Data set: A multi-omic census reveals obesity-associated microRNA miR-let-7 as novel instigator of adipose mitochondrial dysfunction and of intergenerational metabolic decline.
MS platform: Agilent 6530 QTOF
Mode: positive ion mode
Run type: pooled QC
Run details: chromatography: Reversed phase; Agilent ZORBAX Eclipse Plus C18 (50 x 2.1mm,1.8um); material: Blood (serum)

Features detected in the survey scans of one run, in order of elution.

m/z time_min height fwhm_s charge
415.253 4.38 4.1e3 2 -
386.204 4.38 2.4e3 2 -
226.142 4.38 1.7e3 2 -
188.069 4.38 1.7e3 2 -
567.116 4.38 1.5e3 2 -
151.040 4.38 9.9e2 4 -
453.210 4.38 2.6e3 2 1
76.040 4.38 2.3e3 2 -
134.060 4.38 1.8e3 2 -
581.538 4.38 1.7e3 2 -
581.278 4.38 1.6e3 2 -
428.188 4.38 1.3e3 2 -
357.190 4.38 1.1e3 2 -
156.042 4.38 7.9e2 10 -
419.320 4.38 7.1e2 5 -
385.762 4.39 2.5e3 2 -
257.100 4.39 1.6e3 2 -
309.030 4.39 1.3e3 2 -
308.964 4.39 1.2e3 4 -
339.164 4.39 9.1e2 2 -
775.381 4.39 7.0e2 3 -
257.983 4.39 1.1e3 3 -
476.270 4.39 1.0e3 2 -
363.161 4.39 9.2e2 2 -
421.170 4.39 9.2e2 4 -
642.380 4.39 8.8e2 2 -
342.194 4.39 8.2e2 2 -
142.960 4.39 6.8e2 2 -
114.127 4.40 3.2e3 2 -
105.035 4.40 2.2e3 3 -
377.163 4.40 1.2e3 2 -
349.992 4.40 9.2e2 2 -
369.669 4.41 2.0e3 2 -
737.334 4.41 1.8e3 3 1
358.681 4.41 1.5e3 2 -
715.349 4.41 1.3e3 2 -
238.109 4.41 9.0e2 3 -
154.968 4.41 8.5e2 7 -
358.184 4.41 3.7e3 2 -
380.162 4.41 1.9e3 2 -
